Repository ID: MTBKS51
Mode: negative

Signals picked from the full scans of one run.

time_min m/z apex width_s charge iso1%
5.41 386.167 8.6e0 5 - -
5.42 677.143 5.6e1 13 - -
5.42 385.152 4.0e1 4 - -
5.42 135.122 1.2e1 5 - -
5.42 836.110 5.8e0 3 - -
5.43 428.114 3.7e1 4 - -
5.43 577.154 1.3e1 3 - -
5.44 223.062 5.2e1 3 - -
5.44 734.101 2.3e1 3 - -
5.45 535.312 3.5e1 2 - -
5.45 639.136 1.2e1 3 - -
5.45 115.925 2.4e1 10 - -
5.45 708.102 2.1e1 4 - -
5.45 727.077 1.3e1 6 - -
5.45 854.011 7.1e0 5 - -
5.46 717.092 2.8e1 3 - -
5.46 183.018 1.8e1 6 - -
5.47 678.144 2.7e1 3 - -
5.47 103.922 1.5e1 13 - -
5.48 145.933 1.2e1 11 - -
5.48 118.994 6.1e0 5 - -
5.49 134.990 1.3e1 13 - -
5.50 759.260 2.3e1 4 - -
5.51 793.262 8.1e0 5 - -
5.51 478.106 3.3e1 4 - -
5.51 144.929 7.1e0 6 - -
5.52 521.330 9.1e0 5 - -
5.52 619.355 5.1e0 5 - -
5.53 731.075 9.9e0 2 - -
5.54 187.099 2.3e1 4 - -
5.55 825.316 1.8e1 7 - -
5.55 112.988 9.1e0 4 - -
5.56 478.089 2.3e1 6 - -
5.56 535.316 2.3e1 6 - -
5.56 758.233 1.8e1 4 - -
5.56 737.083 8.1e0 3 - -
5.56 172.868 6.1e0 3 - -
5.56 757.242 4.4e1 4 - -
5.56 223.066 1.9e1 7 - -
5.58 757.233 4.6e1 7 - -
5.58 117.931 1.2e1 9 - -
5.59 173.875 1.4e1 4 - -
5.59 736.094 8.1e0 5 - -
5.59 187.859 6.1e0 4 - -
5.60 776.266 7.1e0 5 - -
5.61 649.257 5.1e0 5 - -
5.61 462.088 1.0e1 4 - -
5.61 594.167 9.1e0 5 - -
5.61 577.315 8.1e0 4 - -
5.61 469.793 8.1e0 4 - -
5.61 174.880 6.1e0 6 - -
5.63 761.277 1.0e1 4 - -
5.63 172.875 7.4e0 4 - -
5.64 118.997 1.0e1 6 - -
5.66 103.926 1.5e1 6 - -
5.66 794.297 5.1e0 5 - -
5.67 387.170 4.4e1 5 - -
5.67 137.014 3.9e1 4 - -
5.67 145.931 1.2e1 4 - -
5.67 486.092 3.8e1 5 - -
5.67 577.148 1.3e1 4 - -
5.68 487.087 9.1e0 5 - -
5.68 829.283 5.1e0 5 - -
5.69 181.127 2.6e1 5 - -
5.70 146.941 1.7e1 9 - -
5.70 855.376 7.1e0 5 - -
5.71 751.273 8.0e0 4 - -
5.71 133.016 6.1e0 4 - -
5.72 776.323 1.7e1 3 - -
5.72 162.985 1.2e1 5 - -
5.73 546.109 2.0e1 3 - -
5.73 112.987 1.2e1 8 - -
5.73 522.342 1.0e1 6 - -
5.73 446.160 5.1e0 5 - -
5.74 779.303 1.6e1 5 - -
5.74 478.091 9.1e0 4 - -
5.75 100.937 1.6e1 11 - -
5.75 183.017 1.3e1 6 - -
5.76 693.099 4.8e1 5 - -
5.76 808.021 2.1e1 5 - -
5.76 134.995 1.7e1 5 - -
5.76 554.095 1.3e1 6 - -
5.76 614.169 1.1e1 4 - -
5.76 654.165 6.1e0 6 - -
5.77 717.101 4.7e1 4 - -
5.77 708.103 3.2e1 5 - -
5.77 734.101 3.1e1 4 - -
5.77 590.158 2.0e1 5 - -
5.77 679.147 2.0e1 6 - -
5.77 368.119 1.7e1 4 - -
5.77 786.088 1.0e1 4 - -
5.78 619.338 8.1e0 5 - -
5.78 114.940 8.1e0 5 - -
5.78 810.995 6.3e0 3 - -
5.78 764.032 5.1e0 5 - -
5.78 137.013 3.6e1 3 - -
5.78 183.024 1.4e1 4 - -
5.79 738.093 2.4e1 2 - -
5.79 762.333 9.1e0 6 - -
5.79 546.099 6.1e0 5 - -
5.82 134.991 1.5e1 10 - -
5.83 118.929 7.2e0 6 - -
5.83 101.945 5.6e0 4 - -
5.83 117.934 1.3e1 4 - -
5.85 523.354 2.8e1 5 - -
5.85 174.880 1.6e1 6 - -
5.85 563.342 7.1e0 4 - -
5.86 521.337 4.7e1 6 - -
5.86 959.287 1.2e1 2 - -
5.86 730.072 6.7e0 3 - -
5.87 570.079 1.3e1 3 - -
5.88 179.111 1.8e1 5 - -
5.88 112.989 9.5e0 4 - -
5.89 466.104 2.8e1 5 - -
5.89 524.067 1.7e1 4 - -
5.89 565.357 1.2e1 6 - -
5.89 563.034 8.1e0 5 - -
5.90 145.938 1.5e1 4 - -
5.90 178.983 1.4e1 4 - -
5.90 103.923 1.4e1 15 - -
5.90 172.866 8.1e0 4 - -
5.90 537.331 5.2e0 5 - -
5.91 162.984 1.4e1 5 - -
5.91 190.932 1.2e1 7 - -
5.91 467.098 6.1e0 5 - -
5.92 100.933 1.8e1 13 - -
5.92 218.870 1.1e1 6 - -
5.92 101.943 9.9e0 3 - -
5.92 118.992 7.5e0 3 - -
5.93 491.121 2.6e1 3 - -
5.93 205.124 1.0e1 3 - -
5.94 146.940 1.7e1 16 - -
5.94 587.194 7.1e0 5 - -
5.95 519.322 7.3e1 5 - -
5.95 430.124 6.3e1 6 - -
5.95 206.974 2.1e1 3 - -
5.95 144.929 9.3e0 4 - -
5.97 959.291 4.9e1 4 1 54
6.00 183.019 1.5e1 11 - -
6.00 807.209 1.8e1 3 - -
6.01 546.085 7.1e1 7 - -
6.01 1022.138 6.7e1 6 - -
6.01 573.035 5.5e1 7 - -
6.01 428.108 5.4e1 4 - -
6.01 115.922 3.1e1 14 - -
6.01 530.028 2.7e1 6 - -
6.01 1078.083 2.2e1 4 - -
6.01 1028.132 2.1e1 2 - -
6.01 484.896 1.4e1 3 - -
6.02 571.043 7.0e1 4 - -
6.02 477.341 6.6e1 5 - -
6.02 248.851 6.2e1 5 - -
6.02 1000.293 6.0e1 5 - -
6.02 957.228 5.4e1 3 - -
6.02 993.182 4.7e1 6 - -
6.02 1017.163 3.6e1 3 - -
6.02 844.078 2.9e1 4 - -
6.02 290.988 2.9e1 3 - -
6.02 179.885 2.7e1 6 - -
6.02 1106.076 2.4e1 4 - -
6.02 508.103 2.1e1 4 - -
6.02 1105.076 2.1e1 4 - -
6.02 1001.260 2.0e1 4 - -
6.03 474.094 6.8e1 4 - -
6.03 444.101 5.4e1 5 - -
6.03 1499.264 3.1e1 5 - -
6.03 1501.266 3.0e1 4 - -
6.03 627.999 2.6e1 5 - -
6.03 487.135 2.6e1 3 - -
6.03 210.909 2.3e1 4 - -
6.03 559.047 2.2e1 4 - -
6.03 563.028 1.8e1 6 - -
6.03 1455.336 1.6e1 3 - -
6.03 196.892 1.3e1 4 - -
6.04 353.109 7.5e1 5 - -
6.04 532.040 6.5e1 7 - -
6.04 481.122 5.6e1 5 - -
6.04 371.121 4.4e1 3 - -
6.04 586.041 2.3e1 8 - -
6.04 354.105 2.2e1 4 - -
6.04 1059.141 2.1e1 6 - -
6.04 493.774 1.4e1 5 - -
6.04 412.988 9.1e0 5 - -
6.05 353.106 7.1e1 6 - -
6.05 152.897 4.5e1 4 - -
6.05 625.012 2.8e1 4 - -
6.05 341.112 4.3e1 7 - -
6.05 1042.110 1.8e1 4 - -
6.06 691.960 4.9e1 8 - -
6.06 643.010 2.1e1 3 - -
6.07 544.112 3.6e1 6 - -
6.08 487.131 2.6e1 3 - -
6.09 591.027 6.5e1 10 - -
6.11 137.011 4.5e1 26 - -
6.12 429.178 4.5e1 7 - -
6.14 225.118 5.3e1 5 - -
6.14 100.937 1.5e1 5 - -
6.15 117.933 1.8e1 6 - -
6.15 162.985 1.7e1 4 - -
6.15 561.344 1.2e1 4 - -
